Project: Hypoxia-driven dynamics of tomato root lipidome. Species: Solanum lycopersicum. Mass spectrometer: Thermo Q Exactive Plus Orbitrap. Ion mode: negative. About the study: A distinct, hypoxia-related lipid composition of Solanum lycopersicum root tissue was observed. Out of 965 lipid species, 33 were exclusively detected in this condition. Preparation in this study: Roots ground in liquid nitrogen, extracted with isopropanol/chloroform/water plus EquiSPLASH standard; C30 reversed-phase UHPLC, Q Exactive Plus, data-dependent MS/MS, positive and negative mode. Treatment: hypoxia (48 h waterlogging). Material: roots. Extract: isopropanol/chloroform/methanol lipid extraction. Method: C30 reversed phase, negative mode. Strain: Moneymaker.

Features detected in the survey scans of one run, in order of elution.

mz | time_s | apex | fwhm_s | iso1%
187.888 | 1696 | 1.0e5 | 60 | -
397.889 | 1696 | 7.2e4 | 136 | -
251.885 | 1696 | 5.6e4 | 90 | -
112.946 | 1698 | 1.8e5 | 17 | -
145.922 | 1699 | 2.7e5 | 104 | -
112.980 | 1700 | 2.0e5 | 13 | -
767.728 | 1702 | 3.0e5 | 6 | 67
116.919 | 1705 | 3.1e5 | 67 | -
117.935 | 1706 | 3.0e5 | 63 | -
236.921 | 1708 | 6.0e4 | 88 | -
348.886 | 1709 | 9.8e4 | 113 | 14
113.023 | 1710 | 2.1e5 | 25 | -
227.981 | 1712 | 2.7e5 | 653 | -
248.849 | 1712 | 9.7e4 | 138 | -
296.893 | 1712 | 6.0e4 | 89 | -
781.744 | 1714 | 3.1e5 | 7 | 54
113.023 | 1714 | 2.6e5 | 16 | -
250.965 | 1716 | 7.5e4 | 76 | -
195.024 | 1720 | 2.0e5 | 103 | -
234.924 | 1720 | 1.9e5 | 97 | -
170.943 | 1720 | 1.3e5 | 21 | -
264.934 | 1720 | 1.1e5 | 23 | -
285.032 | 1720 | 1.1e5 | 98 | -
192.856 | 1720 | 9.8e4 | 40 | -
154.973 | 1721 | 3.0e5 | 96 | -
281.898 | 1721 | 5.9e4 | 69 | -
321.870 | 1724 | 7.2e4 | 140 | -
112.980 | 1725 | 2.1e5 | 35 | -
241.856 | 1727 | 2.7e5 | 102 | -
129.018 | 1727 | 1.0e5 | 1211 | -
146.965 | 1729 | 2.6e5 | 34 | -
163.839 | 1729 | 2.0e5 | 22 | -
112.946 | 1729 | 1.8e5 | 11 | -
168.835 | 1729 | 1.2e5 | 86 | -
268.876 | 1729 | 7.0e4 | 89 | -
119.946 | 1729 | 5.7e4 | 28 | -
165.836 | 1730 | 1.8e5 | 20 | -
170.832 | 1730 | 1.8e5 | 102 | -
190.859 | 1730 | 1.5e5 | 56 | -
144.027 | 1730 | 1.2e5 | 38 | -
172.829 | 1730 | 8.5e4 | 72 | -
175.980 | 1730 | 7.6e4 | 34 | -
167.833 | 1730 | 5.5e4 | 18 | -
243.853 | 1731 | 1.6e5 | 88 | -
983.844 | 1731 | 5.9e4 | 6 | 85
319.873 | 1733 | 2.0e5 | 148 | -
272.019 | 1733 | 1.5e5 | 164 | -
250.847 | 1733 | 5.6e4 | 18 | -
210.916 | 1734 | 1.4e5 | 150 | -
112.945 | 1736 | 1.9e5 | 14 | -
809.775 | 1739 | 8.6e4 | 5 | 59
455.848 | 1743 | 6.2e4 | 83 | -
520.910 | 1743 | 5.4e4 | 87 | -
112.980 | 1744 | 2.1e5 | 35 | -
823.791 | 1750 | 4.5e5 | 5 | 62
112.980 | 1755 | 2.3e5 | 27 | -
246.852 | 1755 | 7.1e4 | 144 | -
113.022 | 1755 | 1.5e5 | 20 | -
212.845 | 1760 | 7.8e4 | 37 | -
837.806 | 1761 | 5.5e4 | 8 | -
112.945 | 1766 | 1.9e5 | 18 | -
121.028 | 1768 | 1.8e5 | 877 | -
851.822 | 1771 | 2.8e5 | 6 | 60
112.980 | 1771 | 2.1e5 | 33 | -
284.867 | 1774 | 3.4e5 | 607 | -
150.888 | 1774 | 7.7e4 | 49 | -
258.876 | 1779 | 7.3e4 | 328 | -
116.919 | 1781 | 2.8e5 | 20 | -
112.944 | 1786 | 1.4e5 | 32 | -
138.018 | 1788 | 1.8e5 | 443 | -
879.854 | 1790 | 1.0e5 | 4 | 72
113.023 | 1791 | 2.1e5 | 27 | -
112.980 | 1791 | 2.1e5 | 46 | -
113.024 | 1795 | 1.5e5 | 14 | -
150.888 | 1798 | 8.5e4 | 84 | -
211.850 | 1808 | 3.4e5 | 151 | -
179.859 | 1808 | 7.8e4 | 105 | -
367.906 | 1808 | 6.1e4 | 134 | -
208.848 | 1809 | 4.9e5 | 161 | -
112.980 | 1811 | 2.1e5 | 18 | -
214.851 | 1812 | 4.0e5 | 161 | -
113.024 | 1812 | 2.0e5 | 13 | -
113.023 | 1815 | 2.1e5 | 8 | -
431.087 | 1815 | 5.4e4 | 203 | -
182.861 | 1818 | 9.6e4 | 117 | -
165.018 | 1818 | 6.9e4 | 234 | -
117.935 | 1818 | 3.0e5 | 54 | -
212.845 | 1819 | 1.1e5 | 43 | -
116.919 | 1820 | 2.9e5 | 43 | -
211.846 | 1820 | 1.0e5 | 132 | -
176.858 | 1820 | 1.0e5 | 144 | -
112.946 | 1821 | 1.9e5 | 42 | -
113.022 | 1821 | 1.5e5 | 15 | -
213.846 | 1821 | 1.4e5 | 154 | -
174.860 | 1822 | 1.4e5 | 142 | -
216.848 | 1822 | 1.4e5 | 153 | -
186.113 | 1822 | 7.1e4 | 763 | -
196.854 | 1823 | 6.2e4 | 91 | -
112.980 | 1825 | 2.2e5 | 22 | -
181.837 | 1825 | 1.2e5 | 92 | -
179.840 | 1827 | 1.2e5 | 84 | -
112.945 | 1828 | 1.8e5 | 8 | -
193.815 | 1828 | 9.1e4 | 86 | -
228.982 | 1828 | 6.1e4 | 177 | -
214.846 | 1830 | 3.1e5 | 159 | -
299.919 | 1830 | 1.8e5 | 159 | -
178.858 | 1830 | 1.4e5 | 142 | -
145.086 | 1830 | 7.4e4 | 462 | -
182.856 | 1830 | 6.5e4 | 138 | -
113.023 | 1831 | 2.4e5 | 15 | -
177.859 | 1831 | 1.5e5 | 130 | -
212.845 | 1831 | 1.1e5 | 15 | -
139.006 | 1831 | 6.7e4 | 234 | -
434.372 | 1831 | 6.2e4 | 94 | -
162.019 | 1833 | 9.1e4 | 576 | 11
112.980 | 1834 | 2.0e5 | 14 | -
201.801 | 1834 | 1.9e5 | 89 | -
241.758 | 1836 | 8.2e4 | 76 | -
160.841 | 1836 | 7.0e4 | 95 | -
143.034 | 1836 | 6.9e4 | 738 | -
243.755 | 1836 | 6.0e4 | 93 | -
127.039 | 1838 | 6.7e4 | 265 | -
180.859 | 1839 | 2.1e5 | 143 | -
112.980 | 1839 | 1.9e5 | 13 | -
137.023 | 1841 | 9.6e4 | 551 | -
277.821 | 1847 | 7.5e4 | 131 | -
275.824 | 1849 | 2.2e5 | 145 | -
112.980 | 1855 | 2.1e5 | 24 | -
113.023 | 1857 | 2.2e5 | 14 | -
336.856 | 1858 | 1.8e5 | 452 | -
116.919 | 1861 | 4.0e5 | 34 | -
145.922 | 1864 | 3.6e5 | 77 | -
334.855 | 1864 | 1.5e5 | 414 | -
272.036 | 1864 | 5.6e4 | 40 | -
287.866 | 1865 | 3.6e5 | 598 | -
323.811 | 1865 | 7.8e4 | 126 | -
112.980 | 1867 | 2.0e5 | 20 | -
319.817 | 1868 | 2.2e5 | 143 | -
232.986 | 1868 | 1.5e5 | 243 | -
157.050 | 1868 | 7.8e4 | 956 | -
255.876 | 1868 | 5.7e4 | 213 | -
116.919 | 1871 | 4.4e5 | 10 | -
273.827 | 1874 | 2.4e5 | 141 | -
330.857 | 1874 | 1.1e5 | 411 | -
288.865 | 1875 | 3.6e5 | 614 | -
321.814 | 1875 | 2.2e5 | 138 | -
113.023 | 1875 | 2.1e5 | 6 | -
333.856 | 1875 | 1.3e5 | 452 | -
335.856 | 1875 | 9.8e4 | 406 | -
212.845 | 1875 | 9.3e4 | 78 | -
122.023 | 1875 | 7.6e4 | 693 | -
145.922 | 1877 | 3.4e5 | 8 | -
286.865 | 1877 | 2.1e5 | 612 | -
292.868 | 1878 | 2.4e5 | 493 | -
100.924 | 1878 | 1.5e5 | 6 | -
113.022 | 1880 | 1.1e5 | 6 | -
112.945 | 1882 | 2.1e5 | 26 | -
112.980 | 1882 | 2.1e5 | 30 | -
256.875 | 1883 | 6.5e4 | 118 | -
113.022 | 1888 | 1.3e5 | 6 | -
112.946 | 1891 | 2.0e5 | 15 | -
289.866 | 1899 | 2.2e5 | 519 | -
116.919 | 1901 | 4.6e5 | 16 | -
113.023 | 1903 | 2.5e5 | 22 | -
145.922 | 1905 | 3.7e5 | 46 | -
112.980 | 1908 | 2.3e5 | 39 | -
112.945 | 1911 | 2.1e5 | 17 | -
112.980 | 1918 | 2.1e5 | 33 | -
103.039 | 1918 | 1.8e5 | 526 | 8
113.023 | 1919 | 2.4e5 | 21 | -
113.024 | 1921 | 7.9e4 | 10 | -
116.919 | 1928 | 4.9e5 | 25 | -
145.922 | 1934 | 4.2e5 | 65 | -
112.980 | 1934 | 2.1e5 | 15 | -
112.946 | 1935 | 2.1e5 | 24 | -
116.920 | 1942 | 4.2e5 | 8 | -
338.858 | 1942 | 8.4e4 | 388 | -
116.919 | 1945 | 4.8e5 | 24 | -
112.980 | 1945 | 2.2e5 | 17 | -
133.922 | 1945 | 1.9e5 | 17 | -
158.990 | 1946 | 8.9e4 | 232 | -
113.023 | 1953 | 2.6e5 | 28 | -
136.890 | 1955 | 2.6e5 | 561 | -
112.980 | 1955 | 2.2e5 | 22 | -
134.920 | 1959 | 5.6e4 | 17 | -
113.024 | 1965 | 2.2e5 | 16 | -
112.980 | 1965 | 2.1e5 | 17 | -
133.922 | 1965 | 2.0e5 | 29 | -
158.990 | 1965 | 8.5e4 | 12 | -
112.946 | 1967 | 2.2e5 | 17 | -
112.998 | 1967 | 5.8e4 | 14 | -
150.888 | 1968 | 9.7e4 | 117 | -
112.980 | 1970 | 2.2e5 | 19 | -
134.920 | 1970 | 5.6e4 | 46 | -
112.945 | 1971 | 1.8e5 | 10 | -
114.933 | 1973 | 2.3e5 | 229 | -
112.946 | 1980 | 2.2e5 | 14 | -
112.980 | 1984 | 2.3e5 | 20 | -
112.945 | 1988 | 2.3e5 | 9 | -
213.910 | 1989 | 2.7e5 | 655 | -
135.894 | 1991 | 1.1e5 | 417 | -
113.925 | 1993 | 2.3e5 | 258 | -
113.023 | 1994 | 2.5e5 | 23 | -
332.855 | 1994 | 8.0e4 | 388 | -
459.886 | 1995 | 6.6e4 | 389 | -
116.919 | 1996 | 4.7e5 | 20 | -
112.987 | 2002 | 1.9e5 | 114 | -
113.023 | 2004 | 2.0e5 | 7 | -
112.980 | 2005 | 2.4e5 | 25 | -
112.945 | 2006 | 2.1e5 | 7 | -
113.023 | 2011 | 2.1e5 | 9 | -
150.888 | 2013 | 9.7e4 | 113 | -
112.945 | 2014 | 2.4e5 | 23 | -
112.989 | 2014 | 2.0e5 | 8 | -
112.944 | 2016 | 1.7e5 | 13 | -
116.919 | 2018 | 5.0e5 | 20 | -
156.980 | 2018 | 3.5e5 | 439 | -
113.022 | 2020 | 2.4e5 | 10 | -
145.922 | 2022 | 4.1e5 | 29 | -
112.980 | 2022 | 2.5e5 | 19 | -
134.920 | 2024 | 5.9e4 | 14 | -
113.024 | 2026 | 2.0e5 | 6 | -
112.980 | 2032 | 2.4e5 | 9 | -
112.997 | 2032 | 5.7e4 | 25 | -
116.920 | 2034 | 4.6e5 | 8 | -
145.922 | 2034 | 4.0e5 | 23 | -
113.022 | 2034 | 2.1e5 | 5 | -
112.945 | 2036 | 2.1e5 | 9 | -
200.858 | 2037 | 7.1e4 | 235 | -
112.980 | 2038 | 2.6e5 | 28 | -
113.023 | 2041 | 2.5e5 | 14 | -
131.914 | 2042 | 1.3e5 | 489 | -
100.924 | 2045 | 1.6e5 | 354 | -
215.009 | 2051 | 6.9e4 | 719 | -
113.023 | 2053 | 2.4e5 | 6 | -
112.981 | 2058 | 1.7e5 | 10 | -
113.022 | 2060 | 2.5e5 | 6 | -
112.980 | 2062 | 2.3e5 | 15 | -
300.068 | 2065 | 1.0e5 | 482 | -
113.023 | 2068 | 2.6e5 | 9 | -
116.919 | 2072 | 4.8e5 | 17 | -
134.920 | 2074 | 5.6e4 | 14 | -
112.980 | 2076 | 2.3e5 | 23 | -
113.023 | 2078 | 2.1e5 | 18 | -
348.886 | 2082 | 9.9e4 | 329 | -
194.081 | 2083 | 2.0e5 | 753 | -
368.961 | 2083 | 7.0e4 | 328 | -
138.018 | 2085 | 1.8e5 | 438 | -
119.106 | 2085 | 1.1e5 | 660 | -
527.874 | 2085 | 7.1e4 | 435 | -
116.920 | 2092 | 4.6e5 | 15 | -
145.922 | 2092 | 4.2e5 | 58 | -
112.980 | 2092 | 2.2e5 | 23 | -
134.920 | 2092 | 5.6e4 | 13 | -
113.023 | 2096 | 2.5e5 | 11 | -
116.920 | 2097 | 4.3e5 | 4 | -
228.905 | 2102 | 4.5e5 | 440 | -
112.946 | 2102 | 2.2e5 | 10 | -
317.006 | 2102 | 2.0e5 | 620 | -
229.905 | 2102 | 6.4e4 | 96 | -
112.980 | 2106 | 2.2e5 | 21 | -
145.922 | 2111 | 3.6e5 | 162 | -
112.981 | 2112 | 2.4e5 | 15 | -
112.945 | 2116 | 2.2e5 | 16 | -
116.920 | 2118 | 3.8e5 | 5 | -
112.980 | 2118 | 2.1e5 | 12 | -
116.920 | 2126 | 3.9e5 | 5 | -
113.022 | 2127 | 1.7e5 | 10 | -
117.935 | 2132 | 4.8e5 | 39 | -
103.039 | 2132 | 1.9e5 | 236 | -
113.024 | 2134 | 1.2e5 | 9 | -
188.887 | 2134 | 8.8e4 | 154 | -
112.980 | 2135 | 2.3e5 | 24 | -
116.920 | 2142 | 4.6e5 | 8 | -
113.023 | 2145 | 2.6e5 | 31 | -
112.980 | 2145 | 2.4e5 | 23 | -
150.888 | 2145 | 9.7e4 | 108 | -
116.920 | 2151 | 4.2e5 | 5 | -
112.981 | 2153 | 2.0e5 | 9 | -
158.892 | 2154 | 5.5e4 | 11 | -
113.023 | 2155 | 2.6e5 | 7 | -
112.981 | 2156 | 2.5e5 | 20 | -
112.946 | 2156 | 2.0e5 | 19 | -
116.920 | 2159 | 4.9e5 | 11 | -
113.022 | 2159 | 2.1e5 | 7 | -
112.980 | 2163 | 2.5e5 | 13 | -
112.945 | 2163 | 2.4e5 | 14 | -
117.935 | 2164 | 4.7e5 | 9 | -
113.021 | 2171 | 6.9e4 | 8 | -
116.920 | 2172 | 4.0e5 | 4 | -
113.023 | 2172 | 2.5e5 | 10 | -
117.935 | 2177 | 4.6e5 | 42 | -
112.946 | 2178 | 2.3e5 | 12 | -
116.920 | 2180 | 4.5e5 | 10 | -
112.980 | 2180 | 2.4e5 | 29 | -
113.023 | 2182 | 2.6e5 | 11 | -
112.980 | 2188 | 2.3e5 | 29 | -
116.920 | 2190 | 4.3e5 | 8 | -
188.887 | 2190 | 8.8e4 | 95 | -
112.945 | 2193 | 2.2e5 | 10 | -
112.946 | 2195 | 1.8e5 | 5 | -
116.920 | 2203 | 4.1e5 | 15 | -
113.024 | 2204 | 2.2e5 | 6 | -
112.980 | 2205 | 2.5e5 | 31 | -
112.946 | 2205 | 2.2e5 | 7 | -
112.981 | 2206 | 2.2e5 | 8 | -
113.023 | 2208 | 2.7e5 | 14 | -
112.991 | 2218 | 5.6e4 | 35 | -
117.935 | 2219 | 4.4e5 | 30 | -
116.919 | 2219 | 4.1e5 | 20 | -
112.980 | 2224 | 2.3e5 | 22 | -
113.024 | 2224 | 2.2e5 | 11 | -
112.946 | 2224 | 2.0e5 | 12 | -
116.920 | 2226 | 3.7e5 | 8 | -
112.981 | 2226 | 1.9e5 | 21 | -
113.022 | 2228 | 2.5e5 | 7 | -
113.024 | 2231 | 2.6e5 | 3 | -
112.945 | 2233 | 2.3e5 | 20 | -
113.022 | 2236 | 2.3e5 | 7 | -
112.945 | 2241 | 2.3e5 | 13 | -
103.039 | 2241 | 1.8e5 | 71 | -
162.019 | 2241 | 9.3e4 | 413 | -
117.935 | 2243 | 4.4e5 | 31 | -
116.920 | 2243 | 3.9e5 | 6 | -
112.980 | 2248 | 2.4e5 | 16 | -
100.925 | 2248 | 1.2e5 | 24 | -
112.946 | 2252 | 2.1e5 | 7 | -
113.022 | 2254 | 2.4e5 | 9 | -
112.945 | 2254 | 2.3e5 | 15 | -
112.980 | 2255 | 2.5e5 | 12 | -
116.920 | 2257 | 3.9e5 | 6 | -
145.086 | 2257 | 6.5e4 | 121 | -
158.990 | 2262 | 1.0e5 | 332 | -
113.023 | 2263 | 2.6e5 | 9 | -
112.947 | 2267 | 1.4e5 | 8 | -
158.892 | 2269 | 5.5e4 | 19 | -
112.981 | 2271 | 2.0e5 | 17 | -
137.023 | 2273 | 8.8e4 | 233 | -
112.980 | 2274 | 2.1e5 | 37 | -
113.023 | 2275 | 2.6e5 | 23 | -
112.946 | 2277 | 2.3e5 | 12 | -
150.888 | 2277 | 7.5e4 | 89 | -
112.980 | 2283 | 2.2e5 | 16 | -
113.024 | 2284 | 1.9e5 | 9 | -
112.945 | 2289 | 2.4e5 | 9 | -
520.910 | 2290 | 2.3e5 | 165 | -
116.919 | 2291 | 4.2e5 | 8 | -
100.945 | 2292 | 1.2e5 | 556 | -
112.981 | 2295 | 2.0e5 | 8 | -
112.945 | 2296 | 2.4e5 | 16 | -
112.980 | 2298 | 2.3e5 | 11 | -
112.945 | 2301 | 2.0e5 | 8 | -
117.918 | 2302 | 2.1e5 | 8 | -
160.892 | 2302 | 1.7e5 | 20 | -
235.926 | 2302 | 1.7e5 | 47 | -
156.894 | 2302 | 1.5e5 | 24 | -
249.978 | 2302 | 1.1e5 | 20 | -
161.893 | 2302 | 1.0e5 | 21 | -
164.894 | 2302 | 8.5e4 | 21 | -
137.034 | 2302 | 7.9e4 | 61 | -
158.892 | 2302 | 7.5e4 | 23 | -
234.929 | 2303 | 4.8e5 | 9 | -
230.931 | 2303 | 4.6e5 | 9 | -
233.930 | 2303 | 4.5e5 | 10 | -
238.932 | 2303 | 3.3e5 | 7 | -
235.931 | 2303 | 2.8e5 | 7 | -
232.930 | 2303 | 2.8e5 | 9 | -
162.892 | 2303 | 2.3e5 | 21 | -
204.940 | 2303 | 1.9e5 | 20 | -
114.988 | 2303 | 1.9e5 | 669 | -
187.888 | 2303 | 1.5e5 | 23 | -
202.939 | 2303 | 1.5e5 | 20 | -
159.893 | 2303 | 1.4e5 | 27 | -
201.940 | 2303 | 1.3e5 | 13 | -
452.923 | 2303 | 1.2e5 | 6 | -
198.941 | 2303 | 1.0e5 | 100 | -
200.939 | 2303 | 9.9e4 | 8 | -
203.940 | 2303 | 8.0e4 | 10 | -
206.942 | 2303 | 7.8e4 | 18 | -
118.931 | 2303 | 7.7e4 | 10 | -
128.958 | 2305 | 4.7e5 | 8 | -
260.916 | 2305 | 3.1e5 | 8 | -
328.904 | 2305 | 1.7e5 | 8 | -
264.934 | 2305 | 1.1e5 | 5 | -
262.912 | 2305 | 1.1e5 | 6 | -
329.901 | 2305 | 1.0e5 | 6 | -
127.036 | 2305 | 1.0e5 | 8 | -
157.011 | 2305 | 8.6e4 | 9 | -
397.889 | 2305 | 6.1e4 | 9 | -
196.946 | 2305 | 6.0e4 | 6 | -
261.914 | 2307 | 3.0e5 | 8 | -
176.912 | 2307 | 1.7e5 | 17 | -
134.920 | 2307 | 1.4e5 | 10 | -
101.923 | 2307 | 1.4e5 | 30 | -
235.085 | 2307 | 1.1e5 | 18 | -
116.886 | 2307 | 1.0e5 | 6 | -
226.962 | 2307 | 1.0e5 | 12 | -
116.924 | 2307 | 9.9e4 | 11 | -
116.931 | 2307 | 8.2e4 | 29 | -
343.995 | 2307 | 8.0e4 | 5 | -
